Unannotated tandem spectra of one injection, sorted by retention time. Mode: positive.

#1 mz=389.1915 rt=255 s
<pre>
251.126 = 100
217.083 = 85
387.235 = 84
389.193 = 53
373.250 = 36
373.199 = 35
387.184 = 20
229.076 = 19
235.095 = 16
107.088 = 14
109.067 = 13
218.086 = 13
297.182 = 13
191.107 = 12
153.087 = 12
139.073 = 11
147.041 = 11
211.064 = 11
233.096 = 11
135.083 = 11
239.174 = 11
251.084 = 10
</pre>

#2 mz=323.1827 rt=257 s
<pre>
323.182 = 100
321.168 = 65
123.084 = 9
306.176 = 9
105.071 = 8
98.977 = 7
159.080 = 7
201.006 = 7
107.050 = 6
169.048 = 6
179.157 = 5
305.183 = 5
109.102 = 5
166.087 = 5
178.999 = 5
304.154 = 5
</pre>

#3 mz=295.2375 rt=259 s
<pre>
277.227 = 100
295.236 = 96
278.230 = 18
293.173 = 14
125.063 = 12
249.233 = 11
209.118 = 9
191.109 = 8
166.146 = 8
179.001 = 7
163.113 = 7
175.080 = 6
145.104 = 6
91.054 = 5
121.103 = 5
179.155 = 5
233.199 = 5
165.138 = 5
107.053 = 5
125.098 = 5
207.064 = 5
112.078 = 4
</pre>

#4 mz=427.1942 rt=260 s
<pre>
427.193 = 100
425.216 = 16
209.077 = 13
114.068 = 6
351.212 = 4
407.169 = 4
137.097 = 4
407.294 = 4
239.102 = 3
153.092 = 3
233.077 = 3
231.057 = 3
149.060 = 3
195.035 = 3
379.265 = 3
147.118 = 3
335.184 = 3
191.074 = 3
125.062 = 3
424.264 = 3
183.110 = 3
227.064 = 3
</pre>

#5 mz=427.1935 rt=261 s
<pre>
427.192 = 100
425.214 = 80
291.110 = 4
123.081 = 3
209.078 = 3
227.058 = 3
225.106 = 3
273.102 = 3
210.083 = 3
267.133 = 3
109.067 = 3
406.224 = 3
265.101 = 2
409.265 = 2
255.087 = 2
217.117 = 2
272.193 = 2
183.104 = 2
383.196 = 2
367.205 = 2
291.200 = 2
153.091 = 2
</pre>

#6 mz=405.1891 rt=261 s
<pre>
405.187 = 100
227.128 = 78
125.097 = 43
171.102 = 31
217.106 = 26
123.081 = 23
199.097 = 23
125.061 = 21
143.071 = 21
228.128 = 19
403.206 = 18
245.137 = 17
403.175 = 12
97.102 = 12
83.087 = 11
387.199 = 11
107.086 = 11
289.143 = 10
243.122 = 10
97.067 = 10
105.070 = 10
180.102 = 9
</pre>

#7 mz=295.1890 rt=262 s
<pre>
295.188 = 100
293.172 = 23
203.060 = 15
273.104 = 12
255.094 = 11
125.061 = 10
185.047 = 9
199.066 = 8
221.069 = 7
109.080 = 7
237.079 = 7
167.040 = 7
293.135 = 7
275.160 = 6
277.235 = 6
293.227 = 6
97.065 = 5
265.139 = 5
217.075 = 5
209.117 = 5
160.990 = 5
276.162 = 4
</pre>

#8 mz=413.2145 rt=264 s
<pre>
413.213 = 100
411.195 = 16
411.235 = 8
291.124 = 7
107.086 = 5
410.261 = 5
351.145 = 4
124.114 = 3
161.100 = 3
224.165 = 3
149.097 = 3
131.088 = 2
133.102 = 2
209.118 = 2
267.124 = 2
195.081 = 2
217.074 = 2
245.054 = 2
202.125 = 2
81.070 = 2
183.103 = 2
95.088 = 2
</pre>

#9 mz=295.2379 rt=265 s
<pre>
277.227 = 100
295.239 = 83
293.169 = 13
249.234 = 12
278.229 = 11
293.227 = 11
160.992 = 9
215.024 = 8
109.075 = 7
179.154 = 7
179.004 = 6
166.146 = 6
125.060 = 6
163.111 = 5
193.172 = 5
275.224 = 4
177.145 = 4
133.100 = 4
105.068 = 4
165.139 = 4
107.086 = 4
95.087 = 4
</pre>

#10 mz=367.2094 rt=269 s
<pre>
367.208 = 100
365.135 = 25
365.196 = 25
365.230 = 23
160.992 = 10
137.097 = 8
179.002 = 7
307.185 = 6
121.100 = 6
105.035 = 6
365.282 = 6
123.044 = 6
239.127 = 6
147.118 = 5
159.123 = 5
275.115 = 5
323.142 = 5
349.201 = 5
</pre>

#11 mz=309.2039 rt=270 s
<pre>
309.202 = 100
307.187 = 84
291.241 = 9
105.035 = 6
291.211 = 5
131.087 = 4
209.203 = 4
97.064 = 4
135.119 = 4
121.068 = 4
251.210 = 4
99.082 = 3
139.120 = 3
223.131 = 3
153.088 = 3
91.056 = 3
171.120 = 2
157.065 = 2
290.208 = 2
</pre>

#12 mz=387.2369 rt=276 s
<pre>
253.017 = 100
235.005 = 87
293.046 = 80
311.058 = 76
105.035 = 64
163.076 = 32
266.086 = 25
212.985 = 23
191.015 = 21
254.017 = 16
294.047 = 16
312.060 = 14
204.969 = 14
209.024 = 13
194.972 = 13
182.974 = 12
207.033 = 12
196.953 = 11
106.037 = 11
236.007 = 9
258.103 = 8
295.040 = 8
</pre>

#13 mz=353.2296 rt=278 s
<pre>
353.229 = 100
351.212 = 13
351.178 = 6
179.002 = 5
197.013 = 4
160.992 = 4
295.082 = 4
235.127 = 3
215.023 = 3
251.096 = 3
195.101 = 3
335.267 = 3
166.089 = 2
209.116 = 2
149.098 = 2
79.057 = 2
69.073 = 2
159.118 = 2
105.034 = 2
334.165 = 2
335.224 = 2
333.175 = 2
</pre>

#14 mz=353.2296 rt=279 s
<pre>
353.229 = 100
351.213 = 48
179.002 = 7
307.236 = 6
289.225 = 5
197.012 = 4
335.272 = 4
107.089 = 4
121.101 = 4
215.020 = 3
159.117 = 3
143.086 = 3
160.992 = 3
135.046 = 3
174.065 = 3
269.109 = 3
105.035 = 3
138.093 = 3
251.097 = 3
215.059 = 3
133.103 = 3
195.097 = 3
</pre>

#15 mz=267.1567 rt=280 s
<pre>
267.156 = 100
265.197 = 10
207.134 = 10
196.169 = 5
151.010 = 4
151.067 = 3
208.129 = 3
83.087 = 2
154.051 = 2
</pre>

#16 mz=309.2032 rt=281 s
<pre>
309.204 = 100
291.243 = 10
307.188 = 10
307.239 = 9
136.078 = 8
95.086 = 7
105.072 = 7
160.992 = 7
149.099 = 6
293.255 = 6
137.097 = 5
290.211 = 5
131.089 = 5
107.088 = 5
135.079 = 5
121.102 = 4
133.100 = 4
187.112 = 4
289.241 = 4
91.055 = 4
179.003 = 4
</pre>

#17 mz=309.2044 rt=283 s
<pre>
309.203 = 100
291.243 = 48
307.237 = 12
292.244 = 10
263.243 = 7
307.185 = 7
105.070 = 5
160.993 = 5
95.086 = 4
138.128 = 4
251.208 = 4
123.080 = 4
305.125 = 4
149.134 = 3
293.246 = 3
127.079 = 3
127.110 = 3
219.185 = 3
81.073 = 3
287.116 = 3
149.060 = 3
290.230 = 3
</pre>

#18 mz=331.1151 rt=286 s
<pre>
331.115 = 100
121.101 = 13
149.058 = 10
95.086 = 10
119.088 = 10
107.087 = 9
231.170 = 8
296.259 = 7
91.056 = 7
255.092 = 6
249.188 = 6
278.248 = 6
97.031 = 5
275.201 = 5
93.074 = 5
171.119 = 5
261.109 = 5
83.091 = 5
251.085 = 5
81.071 = 5
</pre>

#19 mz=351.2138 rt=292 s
<pre>
351.213 = 100
349.201 = 38
107.088 = 6
197.114 = 5
251.124 = 5
267.096 = 5
149.060 = 4
286.136 = 4
333.293 = 4
</pre>

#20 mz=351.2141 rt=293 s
<pre>
351.213 = 100
349.196 = 21
333.205 = 4
332.264 = 4
161.131 = 3
333.258 = 3
160.996 = 3
349.252 = 3
165.104 = 2
191.073 = 2
291.254 = 2
</pre>

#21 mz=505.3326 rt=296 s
<pre>
505.333 = 100
261.110 = 9
503.294 = 8
217.073 = 7
233.078 = 5
503.232 = 5
502.281 = 4
202.087 = 3
267.165 = 3
161.096 = 3
365.238 = 3
201.126 = 3
211.065 = 3
163.073 = 3
365.188 = 3
181.053 = 3
293.172 = 2
487.328 = 2
262.116 = 2
250.112 = 2
349.194 = 2
149.060 = 2
</pre>

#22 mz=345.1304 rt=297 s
<pre>
345.131 = 100
135.046 = 25
105.034 = 23
179.070 = 16
149.059 = 12
163.074 = 6
131.085 = 5
147.106 = 4
107.085 = 4
93.072 = 4
</pre>

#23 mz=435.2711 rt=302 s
<pre>
435.270 = 100
433.255 = 23
433.214 = 6
433.314 = 3
389.215 = 3
417.263 = 2
133.099 = 2
250.146 = 2
201.169 = 2
191.108 = 2
337.098 = 2
432.321 = 1
377.152 = 1
159.120 = 1
233.108 = 1
189.114 = 1
397.250 = 1
197.009 = 1
375.215 = 1
151.112 = 1
415.309 = 1
179.002 = 1
</pre>

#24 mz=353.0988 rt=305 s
<pre>
353.099 = 100
351.213 = 7
179.003 = 3
135.043 = 2
351.304 = 2
351.179 = 1
95.089 = 1
247.125 = 1
167.085 = 1
197.013 = 1
105.034 = 1
109.068 = 1
173.132 = 1
109.102 = 1
123.042 = 1
145.103 = 1
93.072 = 1
187.038 = 1
166.058 = 1
131.087 = 1
351.266 = 1
184.075 = 1
</pre>

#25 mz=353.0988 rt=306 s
<pre>
353.098 = 100
351.213 = 21
351.295 = 5
335.187 = 4
93.071 = 4
333.295 = 3
351.260 = 3
107.087 = 3
123.081 = 3
95.089 = 3
317.175 = 3
109.030 = 3
333.192 = 3
339.180 = 3
179.004 = 3
105.069 = 2
119.086 = 2
160.990 = 2
201.081 = 2
</pre>

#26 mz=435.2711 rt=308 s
<pre>
435.269 = 100
433.253 = 15
139.052 = 2
417.259 = 2
433.181 = 2
95.086 = 2
345.203 = 2
432.268 = 2
131.084 = 2
401.220 = 2
419.277 = 1
143.106 = 1
276.157 = 1
252.158 = 1
335.183 = 1
125.096 = 1
171.099 = 1
289.227 = 1
191.105 = 1
252.094 = 1
105.036 = 1
127.078 = 1
</pre>

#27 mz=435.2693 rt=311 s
<pre>
435.270 = 100
433.255 = 18
139.051 = 6
105.035 = 3
125.098 = 2
265.139 = 2
93.072 = 2
295.154 = 2
173.133 = 2
417.263 = 2
432.314 = 2
293.145 = 1
419.287 = 1
121.041 = 1
83.088 = 1
185.083 = 1
160.996 = 1
209.134 = 1
249.143 = 1
172.113 = 1
321.130 = 1
369.196 = 1
</pre>

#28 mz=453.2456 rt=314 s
<pre>
453.243 = 100
451.268 = 10
261.110 = 4
209.115 = 4
97.102 = 4
145.102 = 4
135.118 = 3
227.128 = 3
450.251 = 3
433.256 = 3
399.328 = 3
163.114 = 2
265.140 = 2
395.169 = 2
147.116 = 2
451.340 = 2
433.346 = 2
105.069 = 2
153.093 = 2
91.056 = 2
171.104 = 2
211.098 = 2
</pre>

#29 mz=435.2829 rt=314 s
<pre>
139.051 = 100
435.280 = 62
121.040 = 18
433.251 = 12
125.097 = 10
140.053 = 8
417.276 = 8
107.085 = 5
109.101 = 5
127.113 = 4
433.218 = 3
97.102 = 3
160.990 = 3
418.272 = 3
171.103 = 2
81.071 = 2
337.209 = 2
189.108 = 2
</pre>

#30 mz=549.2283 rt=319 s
<pre>
549.231 = 100
489.207 = 91
547.365 = 59
429.189 = 34
337.104 = 30
490.210 = 29
369.172 = 23
309.145 = 19
277.177 = 16
227.139 = 16
547.287 = 14
546.372 = 12
129.069 = 12
430.197 = 12
491.215 = 11
233.077 = 9
143.085 = 8
546.309 = 8
131.087 = 8
338.103 = 8
125.095 = 7
293.166 = 7
</pre>

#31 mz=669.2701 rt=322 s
<pre>
669.268 = 100
609.250 = 83
549.227 = 50
610.251 = 24
489.204 = 21
227.144 = 15
287.165 = 13
667.324 = 13
429.187 = 12
490.211 = 9
667.429 = 9
209.131 = 8
253.159 = 8
269.134 = 7
667.248 = 7
550.232 = 7
169.101 = 7
421.219 = 7
303.120 = 6
666.324 = 6
666.441 = 6
551.235 = 6
</pre>

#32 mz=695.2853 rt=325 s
<pre>
695.283 = 100
635.264 = 49
253.158 = 21
575.244 = 21
636.271 = 19
515.222 = 11
169.101 = 8
576.245 = 6
637.272 = 5
455.200 = 4
693.335 = 4
693.428 = 4
516.229 = 3
254.163 = 3
335.153 = 3
395.181 = 3
195.117 = 3
396.181 = 3
313.178 = 3
381.225 = 3
335.087 = 2
692.435 = 2
</pre>

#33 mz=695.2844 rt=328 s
<pre>
695.280 = 100
635.264 = 62
575.244 = 30
636.264 = 25
693.416 = 14
693.367 = 12
253.157 = 12
515.221 = 10
637.266 = 9
576.250 = 9
357.280 = 9
365.224 = 7
123.043 = 6
171.099 = 6
271.167 = 6
395.170 = 6
455.206 = 6
516.234 = 5
437.256 = 5
169.103 = 5
389.227 = 5
433.211 = 5
</pre>

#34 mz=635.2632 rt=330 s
<pre>
635.265 = 100
575.243 = 58
515.224 = 21
253.160 = 20
576.246 = 15
455.207 = 13
395.183 = 10
633.377 = 9
516.226 = 8
129.070 = 5
143.088 = 5
415.277 = 4
337.105 = 4
169.102 = 4
167.086 = 4
335.162 = 4
632.371 = 3
93.072 = 3
145.103 = 3
633.273 = 3
95.050 = 3
141.070 = 3
</pre>

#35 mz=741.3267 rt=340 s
<pre>
741.325 = 100
681.304 = 36
682.311 = 21
621.282 = 18
561.265 = 13
683.309 = 6
622.295 = 6
739.401 = 6
253.163 = 5
125.097 = 5
738.493 = 5
441.234 = 4
117.070 = 4
195.117 = 4
313.181 = 4
501.235 = 4
115.077 = 3
562.289 = 3
455.229 = 3
738.390 = 3
199.111 = 2
</pre>

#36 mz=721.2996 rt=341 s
<pre>
721.299 = 100
661.282 = 50
279.174 = 20
601.261 = 20
662.283 = 15
541.243 = 12
481.219 = 7
602.269 = 6
663.287 = 5
361.180 = 5
170.108 = 4
719.426 = 4
107.087 = 4
280.181 = 4
105.071 = 3
155.084 = 3
421.200 = 3
95.049 = 3
157.100 = 3
91.056 = 3
191.106 = 3
718.413 = 2
</pre>

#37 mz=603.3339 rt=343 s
<pre>
227.127 = 100
397.220 = 65
171.102 = 61
415.231 = 57
125.096 = 38
189.112 = 25
153.090 = 21
416.234 = 16
585.323 = 15
398.224 = 15
245.139 = 14
567.313 = 13
228.131 = 13
97.102 = 11
379.210 = 11
549.305 = 9
143.106 = 7
586.324 = 6
107.086 = 5
568.318 = 5
172.105 = 5
135.082 = 3
</pre>

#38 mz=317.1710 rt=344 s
<pre>
175.073 = 100
149.060 = 63
317.171 = 56
232.107 = 40
105.032 = 18
95.088 = 11
150.063 = 11
149.096 = 10
109.104 = 9
81.072 = 9
176.076 = 8
93.071 = 8
135.082 = 8
193.084 = 6
107.085 = 6
133.103 = 6
105.071 = 6
123.081 = 5
135.117 = 5
</pre>

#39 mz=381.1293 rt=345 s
<pre>
381.128 = 100
379.333 = 13
379.282 = 10
337.105 = 9
361.316 = 6
259.088 = 6
227.058 = 5
243.096 = 5
105.035 = 5
379.205 = 5
379.243 = 4
159.077 = 4
195.009 = 3
179.001 = 3
163.113 = 3
</pre>

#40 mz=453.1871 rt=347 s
<pre>
453.187 = 100
451.265 = 17
451.385 = 6
391.247 = 5
450.250 = 5
95.084 = 5
191.140 = 5
337.117 = 5
135.080 = 4
121.099 = 4
179.112 = 4
433.346 = 4
291.279 = 4
</pre>

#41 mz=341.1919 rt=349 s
<pre>
341.191 = 100
269.135 = 12
285.129 = 11
105.035 = 6
163.078 = 6
109.104 = 4
286.133 = 3
93.070 = 3
123.119 = 3
</pre>

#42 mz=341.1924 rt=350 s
<pre>
341.191 = 100
285.130 = 23
105.033 = 18
163.074 = 12
286.133 = 5
269.144 = 5
</pre>

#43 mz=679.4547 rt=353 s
<pre>
415.280 = 100
679.456 = 56
416.284 = 25
433.292 = 11
677.392 = 7
677.436 = 6
365.135 = 6
357.279 = 5
417.289 = 3
365.189 = 3
365.228 = 3
381.128 = 3
337.103 = 3
677.346 = 3
363.117 = 2
358.279 = 2
</pre>

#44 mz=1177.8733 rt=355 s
<pre>
357.277 = 100
358.281 = 25
375.288 = 15
785.586 = 11
339.266 = 6
786.589 = 6
376.291 = 5
359.284 = 3
</pre>

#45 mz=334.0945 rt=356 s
<pre>
149.060 = 100
105.034 = 70
160.991 = 30
179.001 = 23
197.012 = 18
215.022 = 9
150.063 = 9
106.038 = 7
249.043 = 4
267.053 = 3
77.040 = 3
161.994 = 2
</pre>

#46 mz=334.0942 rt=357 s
<pre>
149.060 = 100
105.034 = 73
160.991 = 28
179.001 = 23
197.012 = 18
215.022 = 10
150.063 = 9
106.038 = 5
267.053 = 4
249.043 = 4
161.994 = 2
77.040 = 2
180.005 = 2
</pre>

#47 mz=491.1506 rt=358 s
<pre>
334.094 = 100
149.060 = 98
105.034 = 66
475.104 = 54
371.078 = 25
160.991 = 17
476.107 = 16
179.002 = 13
267.053 = 11
150.063 = 11
335.096 = 10
197.012 = 10
249.043 = 9
389.089 = 7
215.023 = 7
285.063 = 6
372.082 = 5
106.037 = 4
345.063 = 4
327.053 = 3
273.077 = 3
477.109 = 3
</pre>

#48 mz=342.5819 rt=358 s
<pre>
105.034 = 100
149.060 = 68
265.014 = 12
212.985 = 10
194.973 = 10
220.989 = 10
238.998 = 8
283.025 = 7
150.064 = 7
77.040 = 7
106.037 = 5
196.953 = 5
204.969 = 5
177.001 = 5
182.973 = 4
81.034 = 4
164.960 = 4
163.076 = 4
221.993 = 3
195.011 = 3
267.015 = 2
150.983 = 2
</pre>

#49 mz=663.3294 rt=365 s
<pre>
337.103 = 100
663.329 = 91
338.106 = 16
249.109 = 12
475.226 = 10
437.210 = 9
349.198 = 8
351.207 = 7
211.095 = 6
476.229 = 6
371.206 = 5
227.128 = 5
233.078 = 5
438.220 = 5
347.212 = 4
661.340 = 4
347.111 = 4
147.118 = 4
661.380 = 4
660.420 = 4
348.114 = 3
353.075 = 3
</pre>

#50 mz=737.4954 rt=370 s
<pre>
737.496 = 100
734.313 = 6
674.296 = 2
735.311 = 2
614.280 = 2
735.486 = 2
735.377 = 1
337.102 = 1
425.210 = 1
125.098 = 1
421.203 = 1
511.337 = 1
554.251 = 1
719.421 = 1
</pre>

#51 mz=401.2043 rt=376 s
<pre>
401.204 = 100
345.142 = 35
271.071 = 7
289.082 = 7
145.100 = 3
346.145 = 3
115.961 = 3
149.059 = 3
358.143 = 2
</pre>

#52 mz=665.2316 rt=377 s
<pre>
351.119 = 100
337.103 = 76
352.121 = 20
338.107 = 15
335.123 = 3
</pre>

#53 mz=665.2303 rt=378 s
<pre>
351.118 = 100
337.102 = 89
352.122 = 23
338.106 = 17
663.423 = 16
335.124 = 4
353.126 = 3
339.173 = 2
</pre>

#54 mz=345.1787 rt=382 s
<pre>
345.178 = 100
289.115 = 50
105.034 = 27
233.055 = 19
215.043 = 10
163.073 = 7
290.117 = 4
216.051 = 4
158.981 = 3
</pre>

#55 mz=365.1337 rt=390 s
<pre>
365.133 = 100
105.034 = 11
163.076 = 3
179.002 = 2
160.991 = 2
106.039 = 2
197.012 = 1
77.039 = 1
215.021 = 1
243.060 = 1
225.048 = 1
363.252 = 1
</pre>

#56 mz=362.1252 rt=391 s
<pre>
105.034 = 100
163.075 = 41
160.991 = 23
179.001 = 19
197.011 = 13
106.038 = 8
215.021 = 6
164.078 = 5
305.138 = 5
77.040 = 3
</pre>

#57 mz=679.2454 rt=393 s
<pre>
337.103 = 100
365.133 = 69
338.106 = 23
366.136 = 11
676.397 = 7
676.897 = 5
163.075 = 3
677.403 = 3
339.109 = 3
367.140 = 3
379.113 = 3
335.216 = 2
</pre>

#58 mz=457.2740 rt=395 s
<pre>
457.274 = 100
454.189 = 8
455.195 = 3
313.159 = 2
455.337 = 1
105.033 = 1
149.131 = 1
145.101 = 1
233.072 = 1
419.171 = 1
</pre>

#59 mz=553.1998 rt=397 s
<pre>
553.199 = 100
149.059 = 18
333.092 = 15
334.097 = 4
551.317 = 3
239.090 = 3
150.063 = 3
550.321 = 3
221.079 = 2
105.034 = 2
550.382 = 2
493.239 = 2
106.051 = 2
431.158 = 2
163.075 = 2
388.301 = 2
193.086 = 1
281.105 = 1
257.101 = 1
295.149 = 1
151.064 = 1
550.643 = 1
</pre>

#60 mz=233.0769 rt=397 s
<pre>
160.991 = 100
179.001 = 92
105.034 = 78
197.012 = 66
215.022 = 25
161.996 = 14
106.035 = 9
165.994 = 9
147.982 = 7
180.005 = 6
198.013 = 6
117.001 = 6
77.040 = 5
195.069 = 5
184.009 = 4
182.993 = 3
216.026 = 2
219.031 = 2
</pre>

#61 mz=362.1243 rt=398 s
<pre>
105.034 = 100
163.074 = 50
160.990 = 23
179.001 = 20
197.011 = 14
243.097 = 10
106.037 = 9
215.022 = 7
164.078 = 5
161.993 = 2
77.040 = 2
341.067 = 2
</pre>

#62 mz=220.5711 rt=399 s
<pre>
105.035 = 100
160.990 = 74
179.001 = 58
197.011 = 41
161.095 = 27
215.021 = 18
77.039 = 17
117.002 = 11
146.071 = 9
126.985 = 9
204.971 = 8
184.003 = 7
121.064 = 7
147.984 = 7
105.070 = 7
91.054 = 6
150.981 = 6
133.064 = 6
193.016 = 6
152.965 = 6
133.102 = 5
165.992 = 5
</pre>

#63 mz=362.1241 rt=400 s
<pre>
105.034 = 100
163.075 = 48
160.990 = 25
179.001 = 18
197.012 = 14
243.097 = 12
215.021 = 7
106.037 = 7
164.078 = 5
77.040 = 2
</pre>

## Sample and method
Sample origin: Homo sapiens
Instrument: maXis
This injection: material: rectal swab; treatment: before probiotic supplement; method: C18 RP-UHPLC, positive, Bruker maXis Impact; clinical group: pregnant
Study: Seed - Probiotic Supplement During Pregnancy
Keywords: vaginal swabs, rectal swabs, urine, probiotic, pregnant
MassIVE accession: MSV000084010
